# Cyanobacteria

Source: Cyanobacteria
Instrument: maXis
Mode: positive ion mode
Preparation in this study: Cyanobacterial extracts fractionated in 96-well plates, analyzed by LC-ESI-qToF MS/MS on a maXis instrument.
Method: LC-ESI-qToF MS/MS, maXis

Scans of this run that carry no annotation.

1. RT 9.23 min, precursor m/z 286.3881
117.937 3
122.996 4
124.868 4
133.102 3
136.076 4
155.065 4
163.140 3
172.055 3
177.120 3
184.119 3
187.167 3
206.993 3
207.131 3
210.952 3
214.896 3
215.080 3
220.931 3
222.900 3
228.109 3
232.161 3
248.261 3
254.125 3
256.857 3
266.133 3
266.786 3
268.302 5
274.170 3
284.293 100

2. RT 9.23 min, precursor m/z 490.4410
166.059 27
177.165 34
210.112 46
220.934 33
228.163 29
241.076 37
260.969 30
288.918 41
298.118 100
307.163 28
313.688 41
333.183 29
375.245 38
379.875 29
382.077 29
398.870 28
406.165 32
413.316 31
425.302 29
430.733 41
449.298 29
451.321 29
453.327 32
453.387 37
457.277 27
472.156 27
487.343 41
488.262 26

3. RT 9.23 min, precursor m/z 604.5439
122.055 7
137.860 7
179.090 7
219.168 9
232.971 7
235.124 7
256.134 8
258.160 9
259.168 18
298.117 100
299.117 22
300.111 37
301.123 7
330.245 9
339.226 8
368.194 21
369.195 7
370.192 10
488.286 36
489.293 19
490.302 18
491.323 8
519.179 9
519.315 8
531.371 8
534.266 8
592.852 8
602.348 10

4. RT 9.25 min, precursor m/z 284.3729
102.086 64
107.043 64
149.137 76
160.878 64
178.114 62
192.081 86
195.169 74
216.050 78
229.147 100
243.144 69
247.246 74
254.153 88
261.153 79
262.834 66
265.143 91
275.156 76
277.005 60

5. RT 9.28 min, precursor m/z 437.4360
124.991 91
136.111 60
150.089 100
166.090 57
184.886 45
201.066 52
226.174 60
229.187 55
239.059 48
252.981 47
291.959 45
315.164 50
363.139 45
369.206 47
370.113 45
371.143 49
376.863 44
399.296 64
402.240 59
418.370 28
432.383 45

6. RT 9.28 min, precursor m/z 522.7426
153.022 54
187.100 46
205.091 51
211.051 44
211.117 59
228.169 47
270.314 100
271.314 44
298.243 44
333.289 47
341.191 54
353.258 47
371.172 45
374.340 49
376.836 54
392.291 45
396.746 48
399.264 45
452.785 66
456.950 47
460.278 42
463.752 71
485.334 49
519.306 45

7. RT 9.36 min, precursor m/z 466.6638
68.884 34
112.959 27
135.047 34
152.845 29
159.116 28
178.107 52
213.121 30
245.222 37
252.102 27
276.135 33
312.200 31
314.190 28
335.156 28
360.247 31
370.267 29
387.262 28
389.328 31
391.227 44
392.233 40
393.301 28
395.087 29
417.277 39
429.338 32
432.297 100
433.365 28
445.371 31
446.380 28
450.316 32

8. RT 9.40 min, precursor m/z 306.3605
107.083 31
115.099 37
125.000 31
125.092 34
139.111 30
151.145 36
153.128 37
156.136 31
158.964 37
165.150 34
174.920 37
179.176 34
184.169 39
193.162 32
199.085 34
203.180 30
210.107 32
222.855 32
230.962 32
252.168 32
263.212 37
277.887 34
287.266 39
288.263 46
290.254 31
293.277 100
304.185 34
304.260 68

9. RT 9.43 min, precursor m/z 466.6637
96.090 43
131.080 40
136.083 44
152.096 54
158.963 66
192.066 42
192.088 45
207.100 42
224.132 46
240.271 47
243.291 44
247.015 43
262.919 43
280.202 55
320.099 47
328.987 46
338.301 76
353.303 68
371.340 49
383.118 43
403.363 100
409.246 46
417.276 55
432.297 100
433.357 54
442.144 42
455.824 48
464.504 47

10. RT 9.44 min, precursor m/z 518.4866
150.087 75
158.961 64
182.054 96
200.971 62
219.107 89
221.065 79
260.855 86
263.168 89
270.312 70
291.151 66
298.252 64
311.915 62
329.247 100
331.189 64
362.268 68
366.317 68
410.175 79
416.309 66
417.321 71
447.491 79
452.325 73
516.347 71
516.421 68

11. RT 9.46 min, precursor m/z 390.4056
137.060 74
149.021 70
168.110 98
212.056 94
250.166 67
307.154 100
328.169 67
331.864 80
363.425 89
375.297 69
388.342 61

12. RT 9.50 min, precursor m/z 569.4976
158.965 39
165.094 15
180.110 19
203.144 19
223.058 20
226.951 100
240.163 17
263.122 18
267.181 16
279.187 26
284.856 21
294.936 32
315.195 23
321.122 18
362.923 36
363.930 16
406.296 16
424.931 15
430.915 38
431.297 19
431.880 16
437.313 21
454.270 20
551.772 16
554.454 18
555.312 16
566.397 26
567.422 20

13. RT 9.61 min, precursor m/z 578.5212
162.095 7
164.105 6
175.039 7
188.125 7
210.063 17
226.951 7
245.113 7
253.120 12
254.129 7
255.132 7
256.141 9
257.123 7
259.169 24
260.165 10
298.117 100
299.118 14
300.112 21
301.127 7
333.006 6
451.300 7
467.863 7
468.135 6
488.281 16
489.293 14
490.281 9
561.343 7
575.536 7
576.492 10

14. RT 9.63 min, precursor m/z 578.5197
210.054 6
226.951 7
245.119 7
253.117 6
254.128 7
258.155 11
259.164 25
260.173 7
262.144 7
298.116 100
299.121 23
300.113 45
306.897 6
310.906 7
322.152 7
338.139 6
342.173 9
344.171 10
367.303 6
406.217 7
450.277 8
472.292 8
488.293 11
489.285 9
490.287 12
513.128 7
570.960 7
575.518 8

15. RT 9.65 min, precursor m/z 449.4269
143.013 8
226.947 14
242.922 11
271.248 7
288.164 8
311.896 7
326.182 7
328.300 7
335.166 7
337.173 26
338.179 12
342.828 8
350.178 8
355.183 7
363.153 7
378.204 8
387.253 7
391.231 6
392.229 85
393.236 100
394.241 39
395.238 8
414.340 8
429.004 7
431.319 14
441.184 7
446.795 8
447.275 8

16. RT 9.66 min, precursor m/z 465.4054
132.054 27
135.063 31
149.023 24
196.169 26
226.947 32
243.290 24
273.218 24
287.794 29
288.263 51
292.292 25
304.066 27
330.895 28
345.394 25
383.151 26
388.127 25
389.096 24
405.896 27
408.203 100
409.209 43
410.221 47
413.113 28
417.368 33
426.147 32
431.919 28
442.184 25
451.554 26
459.165 46
463.306 29

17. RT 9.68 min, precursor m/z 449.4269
106.951 4
114.089 6
210.121 5
216.182 5
223.238 5
227.031 5
242.927 6
245.150 5
257.186 5
288.260 4
290.919 4
337.174 29
339.956 5
359.197 5
371.975 7
374.215 5
377.206 15
381.292 4
392.101 6
392.230 87
393.235 100
394.098 4
394.240 22
395.235 8
415.804 4
420.211 5
447.289 5
447.385 6

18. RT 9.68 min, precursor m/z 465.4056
184.887 29
189.095 25
207.171 26
224.122 46
242.277 24
295.092 27
298.084 29
306.290 53
306.695 29
326.180 22
332.827 25
344.814 30
351.341 27
353.139 30
366.186 28
370.357 28
408.199 91
409.212 100
410.206 25
419.383 26
424.313 24
437.275 22
441.155 35
459.175 22
463.383 45

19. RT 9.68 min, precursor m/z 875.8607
135.049 8
149.055 11
158.963 17
226.947 19
337.178 21
338.157 9
364.227 11
389.120 9
391.216 9
392.227 37
393.237 33
394.239 30
404.986 9
427.171 8
449.299 100
450.099 9
450.296 29
450.365 10
493.562 8
542.286 9
590.988 9
593.275 15
594.270 19
812.835 10
836.525 8
871.580 24
872.576 10
873.574 11

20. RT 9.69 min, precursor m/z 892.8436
147.117 9
226.948 14
337.173 15
343.215 9
356.062 10
392.230 12
393.244 16
394.248 10
408.199 27
409.255 10
449.298 14
450.298 11
458.064 11
465.273 100
465.348 20
466.279 78
466.363 9
466.528 18
467.278 31
533.249 15
592.283 11
609.276 17
610.270 20
619.038 10
634.877 10
864.812 10
888.586 12
889.569 28

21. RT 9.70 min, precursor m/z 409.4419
89.010 60
105.070 67
141.075 80
175.147 69
185.128 76
207.206 51
223.045 76
226.946 100
247.177 61
263.122 76
272.939 64
292.122 57
318.956 53
343.138 57
344.822 61
347.143 63
347.859 77
351.282 56
353.053 59
359.182 67
361.900 66
363.313 53
364.699 87
367.136 67
371.186 67
377.427 61
406.334 53
407.321 99

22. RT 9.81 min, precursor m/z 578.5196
164.101 8
180.140 8
197.048 8
200.952 8
212.060 8
217.139 8
236.097 8
256.122 8
258.904 8
259.166 40
260.170 22
298.117 100
299.121 20
300.112 36
301.117 8
324.155 12
367.304 13
488.293 12
488.383 8
489.294 15
489.338 9
490.287 17
494.707 9
522.293 9
575.534 11
576.383 30
576.531 8
576.884 29

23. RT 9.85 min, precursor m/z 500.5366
90.993 15
145.097 14
158.965 36
184.887 14
226.949 100
247.879 13
263.128 17
272.121 13
325.214 16
341.136 13
362.922 23
388.856 11
430.914 12
441.342 17
451.195 12
496.606 12
497.325 19
497.589 10
498.168 16
498.693 12

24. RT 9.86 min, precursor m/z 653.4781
194.200 37
407.217 65
421.238 45
422.237 34
449.266 63
451.222 72
465.229 42
476.254 41
491.220 36
492.206 35
493.210 42
503.240 49
521.288 33
538.243 37
547.262 33
549.282 76
552.265 50
566.285 69
567.297 42
575.270 100
576.268 50
577.268 37
593.291 49
610.299 42
619.241 51
620.914 37
635.284 61
651.543 45

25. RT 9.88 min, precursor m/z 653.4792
107.977 31
226.950 36
253.136 24
291.154 26
321.111 24
341.188 25
422.238 98
429.244 26
434.900 26
451.211 33
466.234 28
475.202 31
503.246 63
521.291 68
522.275 31
535.225 29
549.285 44
550.291 53
566.283 100
567.296 31
576.263 48
594.293 34
635.288 36
635.389 25
636.287 46
650.502 39
651.472 32
651.544 45

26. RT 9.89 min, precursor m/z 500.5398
125.847 26
153.087 19
158.962 24
170.103 23
182.912 23
184.890 19
226.950 100
227.967 25
252.912 27
288.920 19
294.939 26
295.261 20
315.175 22
320.858 31
362.922 21
366.321 19
371.132 18
391.362 20
404.311 20
430.914 31
436.832 20
465.396 20
467.809 24
488.651 16
497.353 20
498.822 25

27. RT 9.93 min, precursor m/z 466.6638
49.027 32
135.049 22
136.097 24
148.938 23
152.044 22
181.124 24
214.181 100
228.124 23
239.238 24
242.277 25
258.091 22
261.060 25
270.315 34
312.267 22
320.775 26
323.845 22
387.740 22
408.242 22
420.792 25
423.320 40
424.330 22
426.321 23
432.381 23
440.984 26
441.335 25
449.244 23
464.307 22
464.374 59

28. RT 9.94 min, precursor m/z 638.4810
158.965 8
226.949 7
421.236 7
459.212 11
473.228 20
485.234 12
486.243 10
487.206 9
487.238 7
502.244 6
503.248 12
513.227 7
514.242 10
520.230 7
522.276 6
549.279 19
550.288 7
559.267 100
560.271 32
561.274 16
577.283 7
578.289 9
587.263 31
588.263 15
619.290 42
620.294 14
635.143 29
636.143 12

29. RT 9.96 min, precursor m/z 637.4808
226.951 10
362.923 8
422.244 5
430.910 7
459.215 6
460.218 6
473.232 12
485.233 8
486.236 5
487.251 6
499.203 5
503.238 10
522.284 5
545.248 6
549.282 10
550.283 5
559.268 85
560.273 25
561.275 14
578.288 5
587.265 30
588.267 15
619.289 100
620.294 31
621.295 13
622.307 7
634.152 12
635.149 19

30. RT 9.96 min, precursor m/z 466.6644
114.091 45
212.987 41
226.938 36
242.282 73
308.333 46
311.265 49
343.190 37
366.797 36
417.865 56
419.384 44
421.347 49
423.318 50
426.420 40
430.292 51
443.353 52
458.496 48
463.324 37
464.319 47
464.366 100
464.479 34
464.520 43

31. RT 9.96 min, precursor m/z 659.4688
211.115 31
250.099 24
401.375 25
430.730 26
526.171 24
533.375 24
537.215 39
541.273 23
561.279 37
584.265 24
590.690 25
599.260 100
600.260 54
601.270 35
602.845 28
613.259 31
616.296 22
620.293 24
621.294 37
627.263 71
628.257 35
629.274 22
636.281 24
639.111 27
641.276 33
643.284 23
655.629 24
657.261 35

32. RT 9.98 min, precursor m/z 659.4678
186.077 25
216.935 25
226.951 54
261.105 31
274.210 25
319.155 28
388.849 26
430.916 26
447.242 25
456.832 55
484.212 25
501.211 30
503.272 29
509.241 29
524.824 100
525.181 26
537.219 37
538.238 34
560.419 31
571.223 25
583.278 32
599.271 41
600.275 37
610.251 27
627.267 34
656.428 28
657.458 30
659.460 38

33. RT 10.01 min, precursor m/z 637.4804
226.950 82
294.934 30
362.925 52
362.975 18
430.911 37
431.915 20
457.234 16
473.234 27
486.224 19
487.260 18
498.899 49
500.223 22
503.235 35
504.240 21
531.247 17
545.245 19
549.278 26
559.267 90
560.267 55
579.287 25
587.262 45
588.268 21
619.291 100
620.288 24
634.152 21
635.143 62
635.296 25
635.539 17

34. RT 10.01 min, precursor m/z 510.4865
109.100 7
123.113 9
158.968 8
226.954 14
228.951 10
232.901 9
242.909 8
266.123 9
305.174 7
306.326 9
315.199 7
335.290 9
336.334 7
373.697 7
394.268 7
420.983 7
467.815 9
469.806 7
471.791 8
492.555 8
493.063 9
496.437 8
499.359 8
500.859 9
501.287 8
507.558 8
508.578 100
508.828 8

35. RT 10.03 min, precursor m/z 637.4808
226.951 56
311.103 17
340.370 18
362.928 35
422.250 31
430.909 23
432.912 23
473.000 16
473.231 18
474.225 17
485.222 17
486.229 19
487.209 27
504.174 17
515.241 20
521.258 17
531.235 23
532.368 18
550.296 17
559.267 100
560.273 32
561.331 17
579.295 21
587.263 33
588.253 27
591.268 18
619.289 50
620.289 27

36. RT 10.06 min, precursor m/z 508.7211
226.952 75
244.926 71
256.293 67
306.894 56
341.316 57
354.809 79
360.168 65
376.967 65
387.160 59
396.996 67
409.232 100
433.464 57
439.134 62
464.228 57
465.371 83
466.381 62
467.371 52
471.819 60
492.523 62
506.228 60
506.327 68

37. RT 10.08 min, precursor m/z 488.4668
138.150 44
210.107 39
226.949 60
250.172 41
254.141 47
263.064 60
288.918 79
293.250 40
352.792 46
362.924 39
417.203 45
421.887 48
424.910 46
446.973 49
447.234 39
449.338 100
455.331 44
455.785 39
464.199 40
467.333 55
471.816 40
472.326 39
477.348 46
477.870 49
485.350 57
485.845 79
486.336 98
486.507 59

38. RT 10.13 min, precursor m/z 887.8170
226.948 27
362.919 15
434.058 10
441.305 12
465.209 15
466.531 19
503.235 17
517.378 11
522.274 10
531.232 31
532.238 27
545.594 11
548.238 14
549.244 46
550.252 20
551.251 10
559.238 20
591.261 90
591.969 11
592.261 54
593.271 11
609.272 100
610.272 49
611.282 15
753.896 10
869.545 10
870.560 19
885.568 18

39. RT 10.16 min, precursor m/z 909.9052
174.145 8
197.113 10
226.949 32
242.931 10
246.855 8
285.090 12
288.914 9
353.267 9
370.994 10
464.366 8
467.367 100
468.367 32
491.331 14
494.560 13
495.583 11
529.265 9
538.226 13
555.230 9
557.221 8
566.888 13
581.201 14
624.688 8
631.246 10
632.270 8
683.855 10
708.811 10
770.843 21
868.565 12

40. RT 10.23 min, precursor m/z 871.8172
90.976 5
158.964 9
226.949 11
250.846 7
260.761 7
362.926 9
393.246 6
427.328 5
430.915 17
459.218 6
463.894 6
515.043 6
520.241 7
521.877 6
533.250 34
533.338 7
534.257 16
534.359 6
535.264 7
566.955 6
592.264 54
593.082 5
593.272 100
594.276 33
594.847 6
611.412 6
725.520 7
838.854 8

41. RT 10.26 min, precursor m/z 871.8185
158.962 9
226.948 21
242.927 6
354.175 6
362.924 7
400.808 6
430.918 9
465.244 7
498.901 7
522.608 8
533.251 62
534.254 20
535.254 7
566.261 6
566.880 8
589.136 6
591.022 8
592.263 49
593.273 100
594.273 9
595.272 11
635.873 8
750.311 6
761.787 9
791.706 6
792.827 6
820.274 6
869.662 6

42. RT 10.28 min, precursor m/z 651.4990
158.964 13
226.949 25
362.922 19
379.915 13
407.217 13
422.244 20
444.873 17
447.900 12
473.234 26
474.236 16
479.234 13
503.237 17
513.212 11
539.737 12
549.285 24
559.269 100
560.271 50
561.287 12
578.275 13
579.293 15
585.446 13
587.265 23
588.266 21
605.272 12
633.305 73
634.308 29
648.439 12
649.453 14

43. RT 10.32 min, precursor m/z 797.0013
158.960 6
160.082 8
216.267 9
226.948 24
237.051 6
279.156 6
280.158 6
290.974 7
301.141 14
311.079 7
320.858 6
331.225 7
402.396 6
403.186 8
405.929 7
410.239 6
410.467 12
413.265 100
414.269 15
430.915 8
454.294 9
492.896 6
532.359 8
630.470 6
651.309 6
660.786 9
679.457 6
794.543 7

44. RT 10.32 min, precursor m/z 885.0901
158.959 3
226.951 6
301.137 2
306.887 2
392.433 2
413.264 9
414.275 2
430.902 2
494.564 100
495.296 27
495.567 34
496.302 8
496.565 6
497.303 2
497.586 3
498.904 3
515.241 4
531.243 3
532.245 5
537.233 2
549.246 5
559.234 6
591.260 9
592.261 6
593.263 3
608.261 6
609.270 16
610.267 9

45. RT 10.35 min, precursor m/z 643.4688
158.960 59
222.155 69
226.946 97
231.092 53
246.139 57
249.152 56
344.253 75
353.367 64
387.242 100
392.256 49
413.263 77
438.013 49
501.184 51
504.053 55
510.455 79
511.228 73
528.197 53
543.214 52
574.023 49
592.815 56
594.779 72
612.268 51
635.372 52
640.424 51
640.530 55
641.286 57
641.469 68
641.526 57

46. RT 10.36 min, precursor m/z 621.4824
433.231 4
447.213 6
459.213 7
460.222 15
461.229 16
462.234 4
473.231 7
474.233 5
487.249 5
492.246 3
505.218 5
515.242 3
533.252 18
534.258 6
547.267 4
561.283 100
562.288 46
563.292 10
575.263 7
589.276 4
592.266 4
593.273 12
594.278 4

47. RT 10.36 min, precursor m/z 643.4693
147.115 35
158.962 24
195.128 22
226.949 82
254.102 30
284.276 29
299.144 25
306.918 26
438.188 23
439.305 22
442.866 41
471.252 24
494.766 22
497.364 26
510.238 32
517.371 32
539.233 100
540.232 23
555.243 23
571.360 28
572.593 24
577.303 24
577.652 32
611.425 36
625.444 27
628.407 26
640.432 58
640.908 28

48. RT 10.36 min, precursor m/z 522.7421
90.976 37
184.889 60
185.887 41
203.904 36
226.948 42
252.870 52
270.314 55
271.307 55
294.703 50
317.897 38
320.859 38
321.224 39
323.160 40
325.156 43
327.227 34
339.091 44
347.825 49
388.861 35
407.735 35
413.272 100
452.378 38
456.847 38
458.968 40
501.977 38
504.410 35
508.379 42
519.832 62
520.574 79

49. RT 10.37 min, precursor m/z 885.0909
158.965 10
226.949 14
311.215 7
331.884 8
351.655 7
441.297 7
466.523 8
494.561 100
495.290 19
495.566 36
496.293 9
496.576 9
503.243 8
531.235 7
532.240 10
548.232 10
549.240 49
550.246 22
559.230 10
577.236 9
586.945 8
591.258 41
592.256 29
608.259 24
609.267 74
610.215 7
610.267 17
843.748 7

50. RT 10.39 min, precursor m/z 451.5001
147.079 7
148.077 7
189.015 5
211.135 5
261.027 6
271.970 5
314.182 5
381.292 6
381.342 6
382.108 5
384.193 7
388.327 5
412.924 5
413.262 100
413.373 5
414.267 11
448.345 7
449.194 4

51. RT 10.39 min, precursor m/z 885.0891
226.951 9
316.182 6
456.834 8
466.528 14
472.260 6
494.560 100
495.565 27
496.298 8
496.564 6
503.244 10
515.234 8
522.260 6
531.235 27
548.240 6
549.242 25
561.244 7
591.260 43
592.254 10
595.259 6
608.253 18
609.266 54
609.483 6
610.266 18
611.276 13
672.899 6
682.999 7
869.551 6
882.585 6
